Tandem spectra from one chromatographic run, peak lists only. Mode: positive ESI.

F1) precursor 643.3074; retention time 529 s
[325.1085,100]
[341.0756,35]
[326.0989,17]
[643.3000,16]
[342.0378,6]
[583.2695,4]
[599.2539,3]

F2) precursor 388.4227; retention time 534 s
[360.1953,100]
[342.1731,35]
[361.1947,26]
[343.1575,8]
[362.1645,6]
[370.1769,5]
[208.0687,4]
[289.0793,4]
[166.0873,3]
[194.0446,2]
[254.0980,2]

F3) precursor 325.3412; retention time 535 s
[243.9716,100]
[241.8864,88]
[242.0514,33]
[240.8920,28]
[216.0581,18]
[320.9924,16]
[277.2404,14]
[158.9593,14]
[278.9643,12]
[305.1992,11]
[133.0532,10]
[242.9487,9]
[179.1156,9]
[219.1467,9]
[314.3344,8]
[270.0845,7]
[280.2118,7]
[307.2112,6]
[152.9907,6]
[277.7798,5]
[308.1154,5]
[306.2714,5]
[309.0087,4]
[163.9280,4]
[166.9598,3]
[283.1158,3]
[307.0219,3]
[323.1148,2]

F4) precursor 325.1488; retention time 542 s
[242.0099,100]
[216.0075,45]
[307.2051,31]
[243.0351,20]
[270.0840,16]
[100.0842,15]
[185.1466,15]
[233.0219,13]
[289.0487,13]
[259.9907,9]
[265.0533,9]
[187.0531,8]
[181.0220,8]
[240.8476,8]
[247.0842,7]
[291.2716,7]
[305.2094,6]
[177.0845,6]
[174.1381,6]
[282.0219,6]
[281.2408,6]
[256.9908,5]
[287.0538,5]
[165.0531,5]
[323.1774,4]
[244.0157,4]
[155.0842,4]
[201.0532,4]

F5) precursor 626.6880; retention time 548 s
[325.0956,100]
[323.1176,77]
[326.1039,17]
[324.1348,14]
[242.0369,12]
[241.0116,4]

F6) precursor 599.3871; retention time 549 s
[555.2263,100]
[581.2302,50]
[367.1511,33]
[582.2582,30]
[580.3058,30]
[537.2072,26]
[582.0255,20]
[407.0966,19]
[583.3143,19]
[562.2128,17]
[466.1130,16]
[449.2137,16]
[572.9591,16]
[544.4229,15]
[579.4259,15]
[584.2969,15]
[572.2585,13]
[467.1737,13]
[345.0797,13]
[237.9906,13]
[261.0222,12]
[389.1889,12]
[406.1760,12]
[561.3589,12]
[327.0217,12]
[556.0425,12]
[369.0891,11]
[316.2059,11]

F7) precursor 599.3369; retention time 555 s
[580.4122,100]
[555.1054,98]
[466.1545,81]
[581.2300,70]
[448.1427,60]
[579.2592,46]
[467.1684,38]
[511.1518,29]
[582.3086,26]
[571.1882,25]
[552.1471,24]
[556.1932,23]
[563.2234,22]
[554.0631,20]
[415.1154,20]
[555.2922,20]
[565.1709,19]
[383.1430,18]
[573.2010,18]
[561.2624,18]
[449.2607,17]
[572.1700,16]
[387.2721,16]
[305.2718,15]
[239.0537,15]
[566.3700,14]
[566.1189,14]
[451.1467,14]

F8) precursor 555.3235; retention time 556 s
[511.1845,100]
[537.2844,99]
[508.1707,60]
[536.1276,49]
[369.0952,42]
[397.2610,38]
[513.1194,34]
[535.2219,34]
[538.1864,33]
[547.5103,29]
[449.1219,28]
[508.9378,27]
[527.3732,26]
[405.0847,25]
[454.2468,23]
[415.1479,21]
[524.2478,20]
[361.1861,20]
[319.1819,20]
[539.4589,19]
[509.1678,19]
[512.1218,19]
[550.6960,18]
[467.1203,18]
[529.3676,18]
[387.1848,18]
[379.9281,17]
[546.8751,17]

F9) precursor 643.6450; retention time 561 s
[325.1096,100]
[341.1048,77]
[326.1451,17]
[599.2118,12]
[342.0761,10]
[581.1696,6]
[627.3225,5]
[624.2389,5]
[327.0077,4]
[340.1336,4]
[612.1797,4]
[493.2048,4]
[600.2183,3]
[303.1797,3]
[278.9918,3]
[606.4643,3]
[537.1896,2]
[625.2036,2]
[257.0684,2]
[556.1421,2]
[626.3335,2]
[455.1107,2]

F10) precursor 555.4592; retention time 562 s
[511.1325,100]
[397.2408,74]
[512.2260,64]
[538.2493,61]
[537.1582,60]
[536.3059,58]
[493.2115,42]
[545.5200,37]
[451.2849,32]
[387.1010,32]
[376.9811,31]
[385.0530,29]
[395.2245,28]
[553.2542,26]
[379.2469,25]
[468.1823,25]
[467.2645,24]
[415.1669,24]
[405.1872,24]
[371.1089,24]
[510.1893,23]
[398.2654,21]
[287.0450,20]
[331.1564,20]
[535.9443,19]
[369.2296,19]
[251.9993,19]
[301.1070,18]

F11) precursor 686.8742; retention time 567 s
[668.3788,100]
[669.3235,55]
[670.3178,12]
[658.4319,4]
[659.3626,3]

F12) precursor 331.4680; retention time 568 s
[313.1872,100]
[295.2020,59]
[314.1327,27]
[189.1098,16]
[296.1651,12]
[277.2024,11]
[191.1036,9]
[253.1110,7]
[147.0281,6]
[275.0728,5]
[203.1481,5]
[278.2130,5]
[201.0742,4]
[187.1603,4]
[149.1677,4]
[285.2594,4]
[267.1581,4]
[271.0770,4]
[221.0062,4]
[185.1009,3]
[161.0948,3]
[235.1120,3]
[190.0884,3]
[304.1066,3]
[121.0573,3]
[199.1144,2]
[257.1045,2]
[217.1017,2]

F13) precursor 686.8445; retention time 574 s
[668.3969,100]
[669.3757,50]
[396.2626,18]
[670.3479,14]
[385.2230,9]
[397.2416,9]
[658.3612,4]
[367.2453,3]
[368.3050,3]
[659.3970,3]
[353.2209,2]
[426.3126,2]

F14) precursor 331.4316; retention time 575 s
[313.1614,100]
[295.1517,49]
[314.1597,22]
[304.1439,13]
[253.1005,12]
[189.1523,11]
[275.1531,10]
[277.0576,10]
[182.0368,9]
[191.1215,7]
[296.0304,7]
[183.0795,7]
[288.1393,6]
[239.1143,6]
[271.1457,6]
[267.2488,5]
[187.0785,4]
[312.2521,4]
[203.1086,4]
[264.0135,4]
[243.0799,4]
[277.2488,4]
[180.9283,3]
[243.9913,3]
[201.1493,3]
[237.1728,3]
[238.1289,3]
[184.0160,3]

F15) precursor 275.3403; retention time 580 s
[125.0412,100]
[141.0049,18]
[153.0346,17]
[135.1446,14]
[206.9954,12]
[149.1718,10]
[193.0831,10]
[219.0721,9]
[177.0611,8]
[126.9957,7]
[159.0674,7]
[107.0904,7]
[165.0299,6]
[179.0481,5]
[125.9479,5]
[173.0865,5]
[137.0028,4]
[221.0634,4]
[233.0589,4]
[201.0123,4]
[255.2979,4]
[204.9656,4]
[181.0087,4]
[166.9953,3]
[155.1075,3]
[199.1556,3]
[215.0365,3]
[229.1198,3]

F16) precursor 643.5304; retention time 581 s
[325.0775,100]
[341.0776,47]
[599.1753,31]
[326.1444,22]
[327.0687,18]
[626.2302,13]
[599.3291,11]
[485.0382,11]
[556.2327,11]
[435.2011,10]
[555.2479,10]
[449.2974,9]
[600.3418,9]
[623.0922,9]
[624.0270,9]
[317.0743,8]
[641.1793,8]
[493.1209,7]
[557.1905,7]
[606.0808,7]
[625.5225,7]
[576.1179,7]
[583.0659,6]
[468.2116,6]
[436.1886,6]
[451.1200,6]
[624.1727,6]
[598.2399,5]

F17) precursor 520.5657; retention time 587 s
[502.3184,100]
[184.0264,97]
[503.3173,17]
[185.0232,4]
[504.2930,3]

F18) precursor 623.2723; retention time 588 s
[569.2114,100]
[423.1455,94]
[551.1888,90]
[495.2468,54]
[477.2615,41]
[552.1318,27]
[369.1152,26]
[424.1566,23]
[570.1174,17]
[561.1984,11]
[405.1771,11]
[351.1424,10]
[295.1434,9]
[564.2660,8]
[496.1544,8]
[441.2186,7]
[442.1142,7]
[507.2407,6]
[604.1125,6]
[478.1825,6]
[287.0843,5]
[573.3516,5]
[489.0842,5]
[440.0226,4]
[591.2183,4]
[616.8720,4]
[600.4595,4]
[406.9629,4]

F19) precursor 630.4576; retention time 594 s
[522.0823,100]
[602.1271,43]
[575.1092,41]
[523.0774,39]
[561.1026,17]
[576.0337,15]
[481.0061,15]
[603.1117,14]
[496.0155,13]
[510.0290,12]
[562.0956,12]
[574.1521,10]
[524.0791,8]
[483.0480,7]
[612.0701,7]
[536.0826,7]
[560.1401,7]
[577.0909,7]
[508.0880,6]
[482.0677,6]
[584.1138,6]
[587.0844,6]
[568.1162,5]
[546.1565,5]
[537.0923,5]
[414.0468,4]
[491.2078,4]
[429.9941,4]

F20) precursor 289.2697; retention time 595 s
[219.0881,100]
[271.0415,44]
[233.0657,44]
[191.0986,39]
[265.0694,29]
[166.9870,27]
[201.0573,24]
[221.0242,24]
[253.0493,21]
[243.0441,18]
[159.0822,16]
[247.0838,16]
[149.1193,15]
[225.1021,13]
[135.0867,13]
[215.0969,13]
[261.1003,12]
[229.0686,12]
[207.0587,11]
[177.0890,10]
[193.0444,9]
[133.1092,9]
[189.0211,8]
[138.9634,7]
[155.0550,7]
[163.0521,7]
[220.1551,7]
[203.1019,7]

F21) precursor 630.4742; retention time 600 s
[602.1115,100]
[522.0590,70]
[575.0712,60]
[576.0883,40]
[603.1399,34]
[510.1127,28]
[523.0710,25]
[561.0842,23]
[496.0613,23]
[574.1223,19]
[482.0715,13]
[464.1529,11]
[562.0595,11]
[612.1295,10]
[508.1402,9]
[601.0445,9]
[511.0869,9]
[560.1031,8]
[577.0547,8]
[604.0994,8]
[481.0114,8]
[497.0587,7]
[536.1208,7]
[546.1060,7]
[342.0178,7]
[492.2129,7]
[524.0833,7]
[430.0590,6]

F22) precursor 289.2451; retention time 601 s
[219.1108,100]
[271.0920,50]
[191.1004,45]
[233.0367,40]
[167.0152,32]
[201.1087,29]
[265.0364,26]
[243.0852,23]
[221.0414,22]
[253.0625,21]
[261.1325,18]
[135.1435,17]
[149.1492,17]
[247.0284,16]
[177.1354,15]
[207.0793,14]
[229.0867,14]
[215.0898,12]
[225.0728,12]
[159.0768,10]
[220.1257,8]
[203.0750,8]
[107.1052,7]
[175.1152,7]
[197.1286,7]
[235.0733,6]
[173.1418,6]
[195.0701,6]

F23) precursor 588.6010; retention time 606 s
[476.1918,100]
[370.1485,64]
[494.2206,38]
[512.2393,35]
[444.2119,30]
[445.1187,29]
[477.2463,28]
[520.2280,24]
[326.1315,24]
[521.2092,22]
[570.3135,22]
[431.2236,21]
[438.1294,19]
[258.0342,17]
[328.1178,17]
[371.1851,17]
[225.1061,17]
[298.0898,15]
[272.1387,14]
[288.1682,13]
[299.0786,12]
[458.1863,12]
[450.2338,11]
[556.2599,11]
[302.0529,10]
[571.2512,10]
[353.1756,10]
[294.0945,10]

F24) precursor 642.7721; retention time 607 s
[610.2067,100]
[333.1188,78]
[611.1949,36]
[334.1375,16]
[612.1542,7]
[221.1256,7]
[301.0697,5]
[625.2382,4]
[325.1338,4]
[599.2951,4]
[355.1588,3]
[335.1647,3]
[566.2823,3]
[222.1989,2]
[203.1724,2]

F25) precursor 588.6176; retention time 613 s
[370.1270,100]
[570.2502,42]
[533.2089,41]
[476.2113,37]
[326.1635,25]
[571.2430,22]
[494.2383,20]
[371.1337,20]
[298.1133,19]
[444.2255,18]
[534.2292,16]
[438.1734,14]
[477.2634,13]
[512.3116,12]
[272.1888,12]
[328.1707,11]
[450.2020,9]
[490.2311,9]
[431.2076,9]
[289.2014,8]
[515.1089,7]
[424.2152,7]
[327.2156,7]
[452.1742,7]
[299.1024,7]
[352.2298,6]
[439.1263,6]
[273.0005,6]

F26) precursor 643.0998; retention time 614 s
[333.1313,100]
[610.2039,100]
[325.1362,42]
[611.2008,37]
[599.2278,30]
[334.1269,22]
[624.2669,19]
[481.2845,19]
[341.0441,17]
[625.3372,15]
[612.2632,15]
[609.2674,15]
[511.1824,12]
[556.3246,11]
[537.2646,10]
[555.1275,9]
[597.3230,9]
[326.0720,9]
[581.1771,9]
[626.4587,8]
[627.2140,8]
[308.2059,7]
[623.0764,7]
[342.1300,7]
[584.2963,7]
[608.2451,7]
[563.2649,7]
[601.2360,6]

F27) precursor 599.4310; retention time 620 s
[287.1323,100]
[555.2490,32]
[581.1782,29]
[280.2410,28]
[580.2571,25]
[583.4952,22]
[537.2633,22]
[582.3300,19]
[288.1113,17]
[449.0906,17]
[556.3426,15]
[579.3520,14]
[567.3289,14]
[581.3311,13]
[405.2369,13]
[325.1007,12]
[512.2920,12]
[493.1523,12]
[375.2632,11]
[557.2672,11]
[381.8656,11]
[412.8035,10]
[511.1858,10]
[467.2760,9]
[308.9789,9]
[564.2791,8]
[513.1958,8]
[371.1933,8]

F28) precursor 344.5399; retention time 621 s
[240.1765,100]
[120.1039,63]
[102.0992,46]
[334.6662,16]
[298.3204,16]
[265.9434,16]
[327.0330,15]
[299.2283,11]
[325.3648,11]
[329.6909,10]
[335.0274,10]
[325.2029,10]
[302.0827,10]
[244.9161,10]
[328.2318,10]
[185.0754,9]
[206.9905,8]
[239.1119,7]
[301.0287,7]
[268.1470,7]
[283.0481,6]
[121.0066,6]
[316.0531,6]
[275.1432,6]
[327.2053,6]
[326.2562,5]
[309.1468,5]
[337.9279,5]

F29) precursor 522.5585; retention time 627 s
[184.0136,100]
[504.3243,73]
[505.2810,25]
[185.0508,7]
[506.3812,3]

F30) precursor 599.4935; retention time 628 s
[325.1164,100]
[581.3499,79]
[326.1880,75]
[555.1871,54]
[582.2781,40]
[556.2488,37]
[563.3180,34]
[580.3097,30]
[405.1671,27]
[584.3911,25]
[566.1650,23]
[327.0657,23]
[590.6156,22]
[273.0677,20]
[387.1765,19]
[562.3253,18]
[388.2316,18]
[511.2602,16]
[568.0441,16]
[567.3065,16]
[467.0901,15]
[586.8043,15]
[407.1481,15]
[285.1978,14]
[580.7329,14]
[419.1823,13]
[346.0842,12]
[381.1781,12]

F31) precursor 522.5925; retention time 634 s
[504.3066,100]
[184.0320,51]
[505.3143,33]
[249.1811,6]
[506.2614,5]
[185.0221,2]
[178.1184,2]

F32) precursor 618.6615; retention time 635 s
[303.0742,100]
[319.1131,76]
[585.2927,61]
[601.3348,58]
[300.1956,38]
[285.0498,29]
[600.3038,28]
[301.0472,23]
[602.3671,23]
[389.2913,22]
[390.1857,21]
[603.2720,20]
[341.0936,20]
[599.0859,19]
[271.1280,18]
[599.3102,17]
[264.0658,16]
[191.0498,16]
[469.1469,16]
[587.1714,16]
[600.6187,16]
[542.3739,14]
[331.0959,13]
[304.1005,13]
[300.3458,13]
[417.0629,12]
[570.2406,12]
[178.9838,12]

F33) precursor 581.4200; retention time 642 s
[563.2917,100]
[545.3391,35]
[564.2599,32]
[427.2066,22]
[303.0853,20]
[546.3114,18]
[273.1151,15]
[371.1361,9]
[565.2700,7]
[373.2092,7]
[409.0526,7]
[547.2600,6]
[372.2095,6]
[285.0767,6]
[371.2911,5]
[439.2043,4]
[355.1942,4]
[535.2452,4]
[437.1666,4]
[339.1511,4]
[191.0457,4]
[438.2580,4]
[519.3223,3]
[304.1451,3]
[235.0847,3]
[297.1565,3]
[527.2410,3]
[527.4388,3]

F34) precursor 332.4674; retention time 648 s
[313.1681,100]
[240.2491,92]
[295.2185,27]
[314.1597,17]
[241.2344,16]
[189.1108,12]
[203.1049,9]
[277.1245,8]
[296.2081,7]
[191.1110,6]
[201.1059,6]
[182.1083,6]
[304.1724,5]
[253.1683,5]
[220.9953,5]
[149.1007,4]
[312.3261,4]
[254.1085,4]
[271.1462,4]
[267.1023,3]
[294.3439,3]
[147.1213,3]
[224.1442,3]
[273.1678,3]
[270.2218,3]
[275.1829,2]
[239.0539,2]
[122.1467,2]

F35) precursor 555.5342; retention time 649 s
[511.2370,100]
[537.2370,68]
[303.0089,53]
[536.2697,44]
[512.2377,36]
[387.1761,35]
[493.2372,33]
[519.2827,33]
[467.1104,26]
[379.1602,25]
[539.3298,24]
[538.3325,23]
[287.1750,22]
[535.0430,22]
[303.2200,22]
[539.1112,22]
[405.1744,21]
[288.1055,20]
[537.4117,20]
[356.1440,19]
[397.1781,18]
[371.1791,18]
[227.0967,16]
[470.9905,16]
[521.3096,14]
[518.9491,13]
[482.5844,13]
[335.0430,13]

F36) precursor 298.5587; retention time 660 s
[279.1284,100]
[280.1509,58]
[234.8658,19]
[112.9596,15]
[268.2582,9]
[207.0842,6]
[173.1154,5]
[257.1151,4]
[183.0586,4]
[243.1158,3]

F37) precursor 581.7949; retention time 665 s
[563.3073,100]
[303.0957,35]
[564.3300,30]
[545.3519,27]
[371.2593,20]
[546.3269,13]
[273.1027,12]
[427.2290,9]
[565.3338,9]
[339.2321,7]
[372.2634,6]
[437.2364,6]
[285.0969,4]
[373.2848,4]
[304.0691,4]
[409.1582,4]
[291.1190,4]
[527.2947,3]
[528.3643,3]
[547.2627,3]
[413.3074,3]
[235.1360,2]
[428.2230,2]

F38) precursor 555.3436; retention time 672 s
[341.0862,100]
[537.3601,70]
[389.2899,41]
[538.2388,37]
[511.2168,33]
[539.3003,33]
[453.2028,28]
[437.1523,28]
[405.1321,25]
[468.2089,23]
[467.0931,21]
[342.0997,20]
[495.1404,19]
[493.2890,19]
[519.4525,18]
[387.2304,17]
[371.2069,17]
[390.2298,16]
[536.1520,16]
[521.3077,15]
[451.2002,13]
[391.2732,13]
[538.4270,12]
[353.1176,12]
[438.0879,12]
[553.2002,12]
[496.1779,12]
[177.0530,11]

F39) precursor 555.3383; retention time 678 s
[537.3428,100]
[538.3455,45]
[355.2248,25]
[539.2861,16]
[511.2393,14]
[373.1659,14]
[391.3113,12]
[303.1418,8]
[201.1958,8]
[519.3458,7]
[371.1833,7]
[374.2357,7]
[389.3086,7]
[341.1136,6]
[283.1566,5]
[449.2646,5]
[327.2247,5]
[313.0843,5]
[523.3483,5]
[325.2449,5]
[243.1367,5]
[285.1296,4]
[520.2567,4]
[195.0344,4]
[390.3646,4]
[535.3046,4]
[165.0479,4]
[467.2094,4]

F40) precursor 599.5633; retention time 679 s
[583.3289,100]
[555.1874,62]
[581.3428,37]
[582.3235,34]
[493.1987,24]
[580.3107,17]
[415.1533,15]
[257.1514,13]
[287.0840,13]
[325.0973,12]
[583.8314,12]
[540.0546,11]
[467.1532,11]
[539.2786,10]
[177.0944,10]
[327.1044,10]
[511.2782,10]
[563.2220,10]
[423.2364,9]
[569.4281,8]
[449.1089,8]
[584.5190,8]
[571.2050,8]
[301.2239,8]
[582.8571,7]
[274.0389,7]
[344.2417,7]
[417.3031,7]

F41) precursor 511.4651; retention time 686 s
[495.2847,100]
[467.1488,33]
[449.2807,20]
[493.3136,18]
[371.1519,8]
[493.0556,7]
[455.0929,7]
[356.9935,7]
[479.2521,6]
[491.3189,6]
[425.8665,6]
[227.0084,6]
[413.2362,6]
[376.0892,5]
[502.1940,5]
[353.1678,5]
[493.7959,5]
[405.1844,5]
[426.3651,5]
[377.3506,5]
[361.1200,5]
[327.1204,5]
[456.2192,5]
[480.1349,5]
[315.1472,5]
[355.0931,5]
[306.2033,5]
[209.1036,5]

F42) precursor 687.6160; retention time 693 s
[643.3260,100]
[354.1769,97]
[543.2081,61]
[659.2977,35]
[644.3122,30]
[425.2153,26]
[355.1982,24]
[356.1795,23]
[668.3271,22]
[660.4036,20]
[383.2218,18]
[544.2345,17]
[641.3002,15]
[669.3656,14]
[645.4359,11]
[626.2796,11]
[600.2379,10]
[469.2102,10]
[627.3018,9]
[625.2914,9]
[685.3297,9]
[599.2524,8]
[426.2124,8]
[642.2848,8]
[427.1624,8]
[509.2082,7]
[670.3022,6]
[553.2252,6]

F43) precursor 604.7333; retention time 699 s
[586.3835,100]
[587.3932,27]
[300.2702,24]
[282.2819,21]
[328.2164,18]
[544.3845,14]
[588.3395,11]
[310.2762,10]
[398.2544,10]
[568.4418,8]
[396.2634,8]
[265.2175,7]
[283.2971,5]
[301.2906,4]
[543.4306,4]
[569.3997,4]
[302.2988,4]
[542.3568,4]
[329.2645,3]
[271.1176,3]
[298.2393,3]
[270.2345,3]
[550.2563,3]
[280.1839,3]
[316.2803,2]
[550.4332,2]
[438.3031,2]
[263.1622,2]

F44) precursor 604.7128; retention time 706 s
[586.3645,100]
[587.3151,55]
[282.2735,26]
[300.2691,26]
[544.3583,19]
[568.2771,18]
[383.1562,14]
[588.3038,13]
[585.2577,10]
[440.3156,10]
[285.0458,9]
[265.1977,8]
[317.2176,8]
[280.3264,8]
[301.3458,8]
[378.2132,8]
[283.1892,7]
[410.2238,7]
[383.6791,7]
[576.4679,6]
[398.3663,6]
[412.2102,6]
[341.1657,6]
[396.2665,6]
[413.2527,6]
[506.8658,6]
[353.1269,6]
[559.3621,6]

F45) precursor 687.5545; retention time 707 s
[615.3110,100]
[354.1391,78]
[643.2811,58]
[659.2866,54]
[326.1225,50]
[616.3643,38]
[326.2866,33]
[644.2707,29]
[355.1451,28]
[669.3248,23]
[553.2615,20]
[327.1785,19]
[668.3456,18]
[423.2241,17]
[481.3130,17]
[659.4874,16]
[660.2393,16]
[427.2260,15]
[514.2626,14]
[625.2470,14]
[371.1568,14]
[482.2108,12]
[325.3260,11]
[613.2599,11]
[626.1963,11]
[660.4215,11]
[555.3070,10]
[425.1083,10]

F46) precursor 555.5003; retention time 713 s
[537.3688,100]
[538.3450,98]
[511.2155,43]
[389.1945,37]
[539.3023,29]
[550.6364,15]
[517.4592,15]
[423.2909,14]
[405.3253,14]
[469.3551,12]
[391.2515,11]
[540.4493,11]
[542.9915,11]
[393.1784,10]
[409.3092,10]
[536.0862,10]
[539.5181,9]
[507.9217,9]
[487.3626,8]
[512.1758,8]
[449.1983,8]
[536.8667,8]
[424.9637,8]
[341.1841,7]
[239.0205,7]
[328.1555,7]
[480.0844,7]
[303.0875,7]

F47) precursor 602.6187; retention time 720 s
[287.1086,100]
[303.1401,66]
[282.2783,20]
[288.1590,14]
[248.0414,13]
[304.1120,13]
[300.2382,11]
[180.9747,11]
[209.0990,10]
[265.2373,9]
[584.2803,8]
[302.2307,7]
[241.1160,7]
[468.4931,7]
[259.1329,6]
[586.2097,6]
[179.0336,5]
[561.3978,5]
[586.6277,5]
[587.7410,5]
[227.1254,5]
[199.0741,4]
[191.0891,4]
[569.2441,4]
[165.0298,4]
[280.1465,4]
[196.9481,4]
[301.2178,4]

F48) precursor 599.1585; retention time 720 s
[581.2807,100]
[294.2359,89]
[555.2551,64]
[580.3821,51]
[579.2817,47]
[467.2066,40]
[311.1524,30]
[566.4044,29]
[493.2726,27]
[311.3653,27]
[295.1395,26]
[537.2428,25]
[415.2168,24]
[556.3262,22]
[553.2003,22]
[565.2784,21]
[290.2407,21]
[563.1918,21]
[512.2118,20]
[513.2214,20]
[511.1385,20]
[407.3006,19]
[416.2053,18]
[562.2820,17]
[215.0175,16]
[329.9597,15]
[583.4434,15]
[255.2066,14]

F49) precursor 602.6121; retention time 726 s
[287.1465,100]
[282.2409,92]
[303.1169,85]
[586.2869,60]
[583.3062,37]
[569.3303,37]
[304.1539,36]
[586.4658,32]
[300.1940,27]
[243.1207,22]
[584.2377,22]
[288.1077,22]
[328.1660,20]
[569.1140,19]
[584.4645,19]
[570.3004,18]
[183.0981,18]
[582.0511,17]
[489.3105,16]
[571.1500,16]
[592.8628,16]
[571.3383,16]
[558.4875,15]
[472.2409,15]
[241.0636,14]
[207.0734,14]
[557.2184,14]
[484.7094,13]

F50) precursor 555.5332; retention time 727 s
[511.2268,100]
[513.2726,87]
[539.3218,79]
[537.3087,36]
[467.2738,34]
[538.1743,34]
[411.1185,28]
[379.0497,26]
[538.4310,25]
[529.2664,21]
[537.0409,21]
[493.1093,20]
[371.1570,19]
[325.1800,17]
[535.3467,17]
[536.2500,17]
[301.0615,17]
[545.0897,16]
[391.1852,15]
[449.0672,15]
[282.1292,15]
[329.1899,14]
[201.1468,14]
[475.1158,14]
[316.0223,13]
[531.6736,13]
[553.1501,13]
[527.7419,13]

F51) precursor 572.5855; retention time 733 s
[517.2194,100]
[354.1388,87]
[518.2107,47]
[310.1359,35]
[450.1641,19]
[355.1457,17]
[528.2713,14]
[485.2087,8]
[298.1683,7]
[326.1712,7]
[288.0666,7]
[241.1460,7]
[311.2362,7]
[519.1514,6]
[299.1011,6]
[190.1016,6]
[451.1900,5]
[438.1626,5]
[300.0709,5]
[287.1189,5]
[529.1735,5]
[256.1245,4]
[516.2479,4]
[271.1318,4]
[204.0485,4]
[216.1286,4]
[199.0776,4]
[424.1570,4]

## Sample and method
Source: Fungi
Instrument: amaZon X
Preparation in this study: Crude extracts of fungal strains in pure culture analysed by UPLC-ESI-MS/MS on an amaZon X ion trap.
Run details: method: UPLC-ESI-MS/MS, amaZon X; setting: root endosphere isolate; material: crude extract of pure fungal culture
Study: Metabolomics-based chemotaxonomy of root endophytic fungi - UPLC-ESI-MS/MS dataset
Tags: Endophytes, Fungi
